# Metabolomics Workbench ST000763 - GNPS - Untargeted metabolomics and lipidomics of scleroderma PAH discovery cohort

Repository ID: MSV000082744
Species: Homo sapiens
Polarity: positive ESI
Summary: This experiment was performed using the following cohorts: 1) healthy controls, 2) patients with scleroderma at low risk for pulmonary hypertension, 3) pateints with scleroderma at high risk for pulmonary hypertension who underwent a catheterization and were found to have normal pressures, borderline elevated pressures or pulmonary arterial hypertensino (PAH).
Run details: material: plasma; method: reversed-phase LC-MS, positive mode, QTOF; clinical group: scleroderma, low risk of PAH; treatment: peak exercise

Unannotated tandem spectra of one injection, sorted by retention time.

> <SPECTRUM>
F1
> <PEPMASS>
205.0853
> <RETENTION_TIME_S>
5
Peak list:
(56.9624;67)
(58.0650;45)
(84.9905;100)
(88.1089;149)
(95.9668;39)
(98.9687;59)
(102.9674;120)
(103.0030;110)
(105.0256;41)
(115.0460;42)
(118.0810;999)
(118.9359;97)
(124.0747;66)
(124.0828;77)
(127.9495;90)
(131.0757;45)
(144.9961;131)
(145.0062;95)
(145.0485;107)
(145.0609;48)
(146.0745;60)
(147.1186;48)
(160.9411;182)
(161.0831;38)
(162.1192;176)
(163.0990;51)
(163.9646;51)
(169.9599;77)
(170.0770;129)
(170.0866;52)
(175.1149;170)
(186.9856;95)
(188.0892;68)
(188.0960;41)
(188.1363;108)
(190.1398;41)
END

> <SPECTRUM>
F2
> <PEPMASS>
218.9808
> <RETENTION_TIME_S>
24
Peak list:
(120.9610;20)
(136.9349;999)
(203.1309;21)
END

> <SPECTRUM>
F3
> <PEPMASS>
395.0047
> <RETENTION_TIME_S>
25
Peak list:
(114.8925;32)
(136.9349;7)
(138.9351;6)
(210.1092;9)
(221.1602;6)
(296.9403;5)
(297.0977;5)
(313.0508;6)
(335.0450;7)
(335.0939;6)
(335.1037;6)
(357.0471;35)
(359.0403;10)
(377.1827;5)
(378.0960;9)
(378.2065;10)
(378.2552;7)
(378.3238;5)
(395.0043;999)
END

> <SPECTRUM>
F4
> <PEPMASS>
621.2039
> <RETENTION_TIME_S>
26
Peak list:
(319.0880;9)
(323.0715;10)
(337.0940;23)
(341.0756;410)
(351.0825;9)
(353.0723;14)
(357.0501;12)
(379.0323;9)
(384.0829;16)
(425.1345;32)
(522.9991;12)
(577.2034;35)
(621.2053;999)
END

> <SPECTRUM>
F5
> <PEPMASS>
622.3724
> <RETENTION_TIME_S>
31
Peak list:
(219.1743;615)
(387.1786;121)
(404.2083;28)
(437.1950;13)
(605.2914;13)
(622.3698;999)
END

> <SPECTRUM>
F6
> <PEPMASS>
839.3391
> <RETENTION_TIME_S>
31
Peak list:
(425.1359;370)
(453.1667;999)
(839.3392;128)
END

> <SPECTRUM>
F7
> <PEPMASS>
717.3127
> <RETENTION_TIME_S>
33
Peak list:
(286.1448;22)
(437.1918;999)
(453.1642;410)
(455.1667;34)
(717.3222;198)
END

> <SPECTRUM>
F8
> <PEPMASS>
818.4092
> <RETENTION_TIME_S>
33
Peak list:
(119.0859;107)
(135.0805;27)
(281.1378;64)
(387.1802;260)
(404.2069;161)
(415.2115;999)
(432.2380;508)
(818.4103;271)
END

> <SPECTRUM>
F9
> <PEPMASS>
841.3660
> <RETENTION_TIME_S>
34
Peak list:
(425.1345;85)
(426.1393;125)
(427.1372;233)
(453.1671;360)
(454.1702;417)
(455.1682;999)
END

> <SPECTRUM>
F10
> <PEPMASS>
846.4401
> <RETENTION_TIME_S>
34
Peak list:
(119.0855;138)
(135.0807;65)
(281.1383;144)
(295.1171;51)
(397.2007;56)
(415.2097;999)
(432.2361;493)
(846.4377;165)
END

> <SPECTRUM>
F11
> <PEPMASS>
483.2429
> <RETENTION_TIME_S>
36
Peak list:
(69.0469;219)
(107.0810;5)
(119.0864;125)
(135.0801;52)
(147.0697;19)
(189.1610;11)
(236.2113;16)
(258.1166;12)
(283.1828;11)
(284.1783;13)
(295.1156;9)
(311.2404;18)
(317.2400;9)
(335.2619;9)
(363.1342;20)
(397.2055;21)
(411.3243;30)
(412.3217;63)
(412.3322;24)
(415.2082;266)
(423.2189;16)
(423.2531;21)
(423.3417;16)
(429.3284;48)
(430.3260;59)
(430.3497;19)
(447.3401;16)
(448.3047;5)
(448.3241;8)
(448.3485;102)
(465.3501;38)
(466.3605;90)
(483.2478;999)
END

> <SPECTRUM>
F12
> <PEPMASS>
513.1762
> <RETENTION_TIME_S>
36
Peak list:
(58.0678;8)
(98.9743;13)
(99.0935;65)
(119.0862;7)
(124.9902;33)
(167.0015;5)
(185.0086;20)
(215.0419;10)
(233.0472;25)
(235.0632;9)
(245.0573;7)
(259.0645;40)
(275.0495;10)
(277.0825;19)
(289.0815;6)
(319.0710;12)
(319.0905;13)
(379.1071;37)
(437.1898;12)
(453.1576;233)
(513.1765;999)
END

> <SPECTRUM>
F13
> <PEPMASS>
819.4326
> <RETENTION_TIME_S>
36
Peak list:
(119.0858;163)
(120.0892;40)
(135.0803;37)
(267.1223;23)
(281.1378;62)
(282.1430;33)
(387.1795;257)
(388.1845;200)
(404.2068;135)
(405.2112;139)
(415.2115;923)
(416.2152;999)
(432.2374;538)
(433.2417;562)
(437.1938;26)
(453.1647;23)
END

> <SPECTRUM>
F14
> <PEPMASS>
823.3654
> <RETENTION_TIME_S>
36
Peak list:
(409.1629;182)
(437.1935;999)
(453.1667;26)
(823.3657;363)
END

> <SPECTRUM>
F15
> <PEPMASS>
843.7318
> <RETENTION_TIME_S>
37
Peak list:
(415.2096;132)
(416.2094;67)
(428.1443;87)
(428.2192;25)
(428.3264;32)
(429.2446;32)
(429.2999;59)
(429.3494;44)
(432.2438;89)
(433.2393;35)
(437.1904;158)
(453.1631;999)
(454.1617;46)
(455.1705;98)
(456.1700;100)
(457.1576;22)
END

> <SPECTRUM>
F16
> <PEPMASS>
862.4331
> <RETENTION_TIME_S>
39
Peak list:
(119.0858;86)
(135.0791;21)
(281.1364;44)
(297.1331;132)
(415.2096;999)
(416.2122;21)
(431.2041;202)
(432.2362;499)
(448.2307;146)
(862.4332;351)
END

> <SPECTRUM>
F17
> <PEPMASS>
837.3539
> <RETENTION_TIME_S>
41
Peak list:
(415.2048;21)
(415.2204;64)
(416.2073;24)
(416.2173;21)
(421.2195;526)
(422.2221;897)
(423.1553;675)
(423.2252;589)
(432.2450;23)
(433.2280;30)
(433.2505;31)
(437.1958;260)
(438.1988;61)
(439.1948;47)
(451.1554;39)
(451.2144;60)
(453.1665;999)
(777.2365;43)
END

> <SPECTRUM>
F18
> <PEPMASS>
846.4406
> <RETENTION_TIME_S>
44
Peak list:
(119.0855;123)
(135.0805;47)
(281.1380;118)
(295.1172;32)
(397.1997;36)
(415.2091;999)
(432.2358;395)
(846.4382;145)
END

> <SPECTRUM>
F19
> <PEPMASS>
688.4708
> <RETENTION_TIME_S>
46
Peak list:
(133.0866;25)
(212.2379;52)
(274.2740;999)
(415.2136;66)
(437.1927;457)
(438.1968;825)
(459.2751;32)
(503.3128;49)
(553.2476;26)
(671.4742;21)
(688.4749;117)
END

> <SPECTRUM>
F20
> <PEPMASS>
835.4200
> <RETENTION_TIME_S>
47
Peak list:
(287.1470;26)
(420.2135;24)
(421.1663;21)
(421.2196;999)
(437.1945;147)
(835.4222;552)
END

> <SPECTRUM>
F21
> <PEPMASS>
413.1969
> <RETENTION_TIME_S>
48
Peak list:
(83.0480;22)
(105.0712;53)
(111.0483;52)
(119.0864;54)
(129.0508;22)
(129.0598;27)
(133.0651;999)
(135.0791;29)
(145.0998;27)
(151.0784;20)
(157.0989;51)
(245.1221;22)
(263.1278;267)
(279.1230;886)
(293.1037;28)
(377.3046;78)
(378.3020;23)
(395.1833;126)
(396.2505;28)
(396.2965;120)
(413.1950;936)
END

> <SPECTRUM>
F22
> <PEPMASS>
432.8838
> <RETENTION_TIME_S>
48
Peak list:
(98.9854;38)
(107.0866;47)
(119.0864;603)
(120.0895;241)
(129.0549;28)
(133.0649;68)
(134.0682;22)
(135.0808;269)
(136.0844;107)
(147.0657;27)
(210.9514;20)
(281.1388;132)
(282.1429;127)
(295.1187;22)
(320.9202;25)
(398.2039;30)
(415.2120;403)
(416.2150;999)
(432.8846;127)
END

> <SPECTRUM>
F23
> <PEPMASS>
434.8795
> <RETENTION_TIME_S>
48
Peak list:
(98.9857;184)
(107.0874;43)
(119.0858;307)
(120.0889;237)
(121.0925;87)
(133.0656;28)
(135.0808;157)
(136.0829;104)
(137.0866;34)
(138.0926;27)
(208.9487;50)
(210.9494;181)
(212.9521;41)
(281.1430;26)
(282.1437;56)
(283.1416;91)
(284.1451;48)
(320.9235;60)
(322.9202;224)
(324.9174;62)
(399.2084;20)
(400.2011;25)
(417.2197;422)
(418.2183;999)
(434.8835;634)
END

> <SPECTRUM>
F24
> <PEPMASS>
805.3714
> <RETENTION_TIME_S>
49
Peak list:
(391.1773;105)
(437.1927;999)
(805.3661;377)
END

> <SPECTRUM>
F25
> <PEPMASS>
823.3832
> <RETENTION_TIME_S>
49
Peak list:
(407.1813;81)
(408.1855;114)
(409.1743;371)
(415.2115;23)
(437.1927;999)
(438.1960;171)
(439.1993;110)
(453.1692;99)
(454.1695;47)
(455.1687;99)
(823.3797;706)
END

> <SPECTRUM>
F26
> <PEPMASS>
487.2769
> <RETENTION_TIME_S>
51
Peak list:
(59.0635;666)
(73.0822;59)
(88.1133;999)
(89.1181;353)
(102.1254;69)
(103.1379;97)
(119.0894;113)
(209.1136;61)
(283.1733;71)
(311.2310;56)
(318.2078;75)
(416.3632;280)
(434.3198;154)
(434.3691;66)
(455.1595;90)
(469.3257;298)
(470.2173;92)
(470.3516;206)
(470.3688;69)
END

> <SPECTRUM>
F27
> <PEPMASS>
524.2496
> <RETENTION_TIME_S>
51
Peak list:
(331.1303;110)
(377.0929;46)
(387.1919;70)
(395.1003;221)
(433.1517;71)
(451.1642;999)
(507.2272;77)
(524.2535;199)
END

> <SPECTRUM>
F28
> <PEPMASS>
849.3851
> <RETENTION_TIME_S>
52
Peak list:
(282.1411;21)
(415.2132;57)
(416.2117;103)
(417.2184;104)
(418.2132;26)
(432.2352;21)
(433.2391;42)
(435.1707;999)
(435.2539;22)
(437.1921;778)
(453.1667;87)
END

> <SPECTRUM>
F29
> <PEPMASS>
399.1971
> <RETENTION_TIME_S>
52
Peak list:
(83.0503;49)
(119.0861;279)
(128.0610;29)
(135.0809;20)
(175.0151;56)
(199.0744;56)
(227.0459;84)
(235.1497;73)
(237.1654;26)
(256.9636;24)
(283.1118;42)
(287.0663;164)
(299.1602;92)
(313.1218;21)
(338.9689;94)
(343.1306;999)
(346.2868;23)
(364.2735;30)
(399.1964;845)
END

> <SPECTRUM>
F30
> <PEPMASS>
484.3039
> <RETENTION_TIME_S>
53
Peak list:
(88.1139;416)
(100.1129;61)
(133.0644;13)
(251.1282;23)
(385.3465;9)
(389.3426;20)
(395.3307;10)
(403.3562;78)
(413.3409;82)
(431.3513;135)
(449.3611;125)
(467.3711;120)
(484.3042;999)
END

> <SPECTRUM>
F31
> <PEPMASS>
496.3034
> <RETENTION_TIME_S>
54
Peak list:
(83.0874;11)
(100.1134;152)
(119.0846;23)
(133.0658;6)
(197.1909;10)
(263.1283;16)
(283.1744;9)
(397.2008;44)
(425.3342;7)
(436.1660;7)
(437.1909;31)
(438.1954;15)
(443.3487;7)
(455.1480;5)
(455.3397;6)
(461.3398;7)
(461.3589;5)
(479.3453;24)
(479.3810;10)
(496.3044;999)
END

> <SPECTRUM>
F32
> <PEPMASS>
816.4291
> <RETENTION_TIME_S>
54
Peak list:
(119.0855;82)
(133.0654;82)
(251.1276;419)
(281.1373;71)
(385.2018;346)
(402.2267;239)
(415.2117;999)
(420.1874;44)
(432.2361;401)
(437.1950;44)
(438.2037;21)
(439.2368;31)
(457.2516;27)
(474.2887;43)
(816.4278;414)
END

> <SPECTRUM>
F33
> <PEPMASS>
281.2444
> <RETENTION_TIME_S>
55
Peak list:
(69.0366;22)
(79.0566;23)
(83.0499;25)
(83.0862;25)
(95.0487;21)
(95.0897;52)
(98.9771;22)
(105.0695;95)
(107.0872;66)
(113.0580;21)
(127.0870;26)
(133.0661;999)
(135.0807;99)
(159.0007;24)
(160.9970;31)
(163.1459;21)
(245.2253;70)
(253.2666;28)
(263.1312;77)
(263.2060;27)
(263.2407;24)
END

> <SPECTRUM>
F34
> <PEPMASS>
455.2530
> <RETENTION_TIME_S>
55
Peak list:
(59.0639;233)
(119.0858;11)
(133.0685;7)
(251.2022;10)
(252.2106;7)
(337.2070;6)
(384.2955;8)
(395.1982;11)
(402.2990;7)
(402.3259;7)
(414.2679;11)
(419.3538;6)
(420.3199;11)
(437.3317;9)
(438.2395;12)
(438.3404;22)
(455.2544;999)
END

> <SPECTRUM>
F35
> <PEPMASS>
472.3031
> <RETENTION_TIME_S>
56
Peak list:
(74.1016;15)
(88.0784;35)
(88.1137;658)
(102.1278;27)
(133.0649;38)
(153.0897;23)
(277.2184;18)
(279.1168;13)
(303.1623;74)
(321.1800;14)
(391.3653;21)
(401.3516;27)
(419.3437;67)
(427.2171;23)
(437.2375;24)
(437.3256;21)
(437.3617;51)
(455.2253;24)
(455.3365;48)
(455.3730;50)
(472.3050;999)
END

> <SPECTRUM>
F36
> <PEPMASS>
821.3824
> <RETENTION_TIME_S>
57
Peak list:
(407.1827;986)
(423.1580;44)
(437.1941;999)
(453.1693;90)
(479.2359;38)
(821.3796;652)
END

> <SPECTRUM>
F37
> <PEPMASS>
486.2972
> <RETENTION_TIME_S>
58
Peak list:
(59.0638;7)
(88.0764;6)
(88.1131;301)
(89.1152;13)
(100.1106;12)
(102.1303;44)
(119.0849;17)
(133.0658;11)
(173.1331;12)
(185.0940;8)
(189.1624;6)
(203.0940;8)
(277.2187;7)
(317.2411;11)
(335.1876;7)
(345.2694;9)
(391.3460;33)
(397.3492;17)
(403.3697;7)
(404.3625;12)
(405.3660;14)
(415.3557;124)
(433.3334;8)
(433.3714;102)
(451.3741;79)
(469.2537;61)
(469.3629;29)
(469.3880;54)
(486.3011;999)
END

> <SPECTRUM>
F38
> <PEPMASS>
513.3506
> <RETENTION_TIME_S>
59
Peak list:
(89.0596;12)
(97.0806;5)
(99.0904;9)
(133.0850;9)
(194.0991;6)
(201.2525;6)
(245.0318;7)
(283.1691;7)
(327.2014;10)
(328.2019;25)
(379.1148;6)
(395.2669;8)
(407.1808;48)
(410.2945;6)
(450.3866;25)
(453.1548;39)
(453.2197;7)
(459.3818;22)
(460.3490;7)
(469.3783;22)
(477.3809;7)
(478.3978;30)
(495.4076;12)
(496.3669;7)
(496.3929;12)
(511.7229;12)
(513.3538;999)
END

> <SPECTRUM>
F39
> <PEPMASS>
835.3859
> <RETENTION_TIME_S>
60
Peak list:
(407.1791;104)
(419.1872;31)
(420.1858;33)
(421.1419;44)
(421.1995;728)
(423.1688;25)
(437.1918;999)
(438.1865;49)
(438.2038;42)
(439.2034;37)
(451.2073;67)
(453.1619;129)
(523.2506;42)
(773.2330;28)
(835.3871;913)
END

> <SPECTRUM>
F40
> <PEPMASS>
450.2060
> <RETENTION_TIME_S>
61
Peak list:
(88.1155;20)
(98.9843;26)
(107.0887;29)
(117.0685;23)
(119.0863;297)
(135.0777;20)
(159.1192;26)
(177.0935;24)
(299.1093;45)
(355.2769;30)
(379.2904;23)
(394.0957;24)
(397.3125;353)
(404.3658;32)
(405.1523;28)
(414.3172;40)
(415.3214;196)
(432.3579;25)
(432.8786;72)
(433.1765;999)
(433.3323;31)
(450.2065;232)
END
